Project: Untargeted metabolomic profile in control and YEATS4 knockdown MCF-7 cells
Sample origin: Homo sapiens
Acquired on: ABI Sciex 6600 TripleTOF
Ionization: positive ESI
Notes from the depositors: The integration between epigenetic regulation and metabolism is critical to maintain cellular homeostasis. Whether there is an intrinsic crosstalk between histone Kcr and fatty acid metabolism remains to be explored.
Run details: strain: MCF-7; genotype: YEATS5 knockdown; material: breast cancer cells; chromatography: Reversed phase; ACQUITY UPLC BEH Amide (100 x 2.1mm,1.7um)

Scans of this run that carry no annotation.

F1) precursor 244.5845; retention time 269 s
<peaks>
67.9824=1.00
102.9723=0.76
142.0358=0.76
147.0163=0.76
56.9661=0.46
98.9774=0.46
114.0389=0.46
186.0271=0.46
190.0258=0.46
75.9444=0.31
</peaks>

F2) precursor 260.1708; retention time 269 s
<peaks>
98.9774=1.00
86.0974=0.14
84.0468=0.07
130.0545=0.06
</peaks>

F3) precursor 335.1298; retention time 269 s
<peaks>
204.0436=1.00
289.1165=0.85
98.9788=0.71
160.0493=0.39
128.0540=0.37
159.0960=0.33
176.0795=0.27
67.9836=0.20
91.0569=0.20
147.0180=0.20
</peaks>

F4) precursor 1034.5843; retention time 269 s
<peaks>
335.1147=1.00
204.0416=0.80
56.9629=0.20
188.8362=0.20
235.8989=0.20
243.0780=0.20
295.1528=0.20
341.0372=0.20
501.3597=0.20
529.9059=0.20
</peaks>

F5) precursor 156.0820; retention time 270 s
<peaks>
110.0731=1.00
83.0641=0.76
93.0486=0.61
119.0761=0.61
56.9683=0.46
72.9388=0.46
82.0579=0.31
142.9620=0.31
40.9713=0.15
55.9367=0.15
</peaks>

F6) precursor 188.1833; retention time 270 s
<peaks>
118.0707=1.00
115.0589=0.34
143.0763=0.34
146.0638=0.34
72.0819=0.25
81.9981=0.25
86.9603=0.25
100.0795=0.25
77.0409=0.17
91.0651=0.17
</peaks>

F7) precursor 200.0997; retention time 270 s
<peaks>
98.9775=1.00
154.0459=0.12
119.0761=0.10
54.9874=0.06
118.0676=0.06
</peaks>

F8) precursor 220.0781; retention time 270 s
<peaks>
98.9775=1.00
85.0289=0.13
54.9864=0.10
56.9662=0.10
89.0393=0.10
154.0476=0.10
57.0723=0.07
71.0701=0.07
71.9555=0.07
86.0349=0.07
</peaks>

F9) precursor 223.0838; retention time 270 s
<peaks>
98.9775=1.00
99.9812=0.29
141.0428=0.14
149.0238=0.14
70.0690=0.10
83.0027=0.10
101.0124=0.07
111.0039=0.07
124.0278=0.07
157.9125=0.07
</peaks>

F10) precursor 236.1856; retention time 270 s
<peaks>
120.0827=1.00
98.9775=0.88
86.0988=0.70
124.0669=0.53
87.0495=0.35
110.0893=0.35
122.0993=0.35
154.0755=0.35
190.1597=0.35
45.0174=0.18
</peaks>

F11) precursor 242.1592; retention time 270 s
<peaks>
98.9761=1.00
99.9798=0.26
141.0462=0.07
56.9651=0.05
83.0629=0.05
111.0054=0.05
138.9559=0.05
200.9780=0.05
</peaks>

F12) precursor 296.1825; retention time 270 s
<peaks>
86.0988=1.00
132.1061=0.22
98.9803=0.13
149.0307=0.13
156.0425=0.09
192.0501=0.09
44.0495=0.04
46.0720=0.04
62.9406=0.04
69.0668=0.04
</peaks>

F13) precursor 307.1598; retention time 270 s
<peaks>
225.0129=1.00
98.9775=0.46
181.0279=0.31
188.0108=0.31
214.9644=0.31
86.0727=0.15
102.9454=0.15
132.1110=0.15
140.9610=0.15
152.0569=0.15
</peaks>

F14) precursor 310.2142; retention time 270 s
<peaks>
310.2110=1.00
98.9789=0.80
180.0742=0.80
152.0742=0.60
170.0564=0.60
45.0476=0.40
57.0691=0.40
86.1040=0.40
143.9619=0.40
179.0366=0.40
</peaks>

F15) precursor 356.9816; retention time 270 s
<peaks>
214.9582=1.00
98.9803=0.67
140.9210=0.67
184.9517=0.67
198.9846=0.67
254.0766=0.67
256.0383=0.67
256.9814=0.67
257.9849=0.67
272.0656=0.67
</peaks>

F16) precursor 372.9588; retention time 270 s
<peaks>
214.9624=1.00
244.0280=1.00
196.9558=0.50
218.9534=0.50
226.0175=0.50
256.9769=0.50
270.0111=0.50
270.9286=0.50
312.9423=0.50
332.0478=0.50
</peaks>

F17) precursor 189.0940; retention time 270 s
<peaks>
86.1013=1.00
106.9678=1.00
70.0713=0.50
84.0855=0.50
44.0523=0.25
69.0714=0.25
71.0914=0.25
72.0473=0.25
73.0780=0.25
79.9456=0.25
</peaks>

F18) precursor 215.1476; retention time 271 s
<peaks>
70.0677=1.00
98.9788=0.08
154.9383=0.08
</peaks>

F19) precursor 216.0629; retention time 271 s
<peaks>
70.0666=1.00
71.0700=0.20
98.9788=0.17
154.9383=0.09
54.9853=0.06
56.9661=0.06
86.1052=0.06
110.0317=0.06
</peaks>

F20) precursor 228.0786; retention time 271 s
<peaks>
228.0777=1.00
98.9788=0.18
183.0699=0.18
186.0272=0.18
56.9651=0.12
70.0701=0.12
124.0465=0.12
124.9465=0.12
127.0129=0.12
165.0681=0.12
</peaks>

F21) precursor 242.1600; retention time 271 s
<peaks>
98.9774=1.00
99.9825=0.30
54.9842=0.05
101.0095=0.05
111.0112=0.05
141.0443=0.05
183.0794=0.05
</peaks>

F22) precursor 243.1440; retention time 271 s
<peaks>
98.9774=1.00
100.9841=0.26
99.9839=0.18
102.9738=0.18
156.0143=0.18
237.1396=0.18
68.9978=0.09
83.0051=0.09
84.0442=0.09
86.1000=0.09
</peaks>

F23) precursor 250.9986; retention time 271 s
<peaks>
223.9872=1.00
196.9694=0.55
56.9661=0.18
59.0511=0.18
67.9790=0.18
69.0352=0.18
72.0807=0.18
86.1000=0.18
96.9342=0.18
97.9872=0.18
</peaks>

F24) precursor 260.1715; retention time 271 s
<peaks>
98.9774=1.00
84.0455=0.13
86.0974=0.10
83.0628=0.05
242.1608=0.03
</peaks>

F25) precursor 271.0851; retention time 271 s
<peaks>
98.9774=1.00
170.0544=0.14
153.0270=0.08
140.0430=0.07
124.0480=0.06
56.9651=0.06
230.0835=0.05
72.9627=0.04
142.0576=0.04
</peaks>

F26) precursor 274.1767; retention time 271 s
<peaks>
98.9788=1.00
168.0899=0.34
86.0974=0.27
112.9266=0.27
71.0523=0.20
85.0314=0.20
124.0527=0.20
170.0562=0.20
214.1017=0.20
83.0026=0.14
</peaks>

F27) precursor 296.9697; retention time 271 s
<peaks>
214.9621=1.00
196.9517=0.43
154.9348=0.26
60.9584=0.17
86.0961=0.17
98.9802=0.17
168.0936=0.17
173.0954=0.17
174.0471=0.17
87.1044=0.09
</peaks>

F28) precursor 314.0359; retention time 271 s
<peaks>
214.9601=1.00
184.0791=0.44
200.9758=0.44
72.0831=0.29
98.9774=0.29
104.1121=0.29
141.9889=0.29
183.0547=0.29
196.9497=0.29
199.0479=0.29
</peaks>

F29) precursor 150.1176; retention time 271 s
<peaks>
61.0122=1.00
56.0512=0.80
87.0297=0.10
74.0278=0.08
84.0481=0.06
70.0654=0.05
104.0576=0.03
</peaks>

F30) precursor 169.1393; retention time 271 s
<peaks>
134.0628=1.00
96.0465=0.70
61.0122=0.52
56.0512=0.22
124.0746=0.22
104.0605=0.17
57.0701=0.11
70.0689=0.11
83.9811=0.11
87.0271=0.11
</peaks>
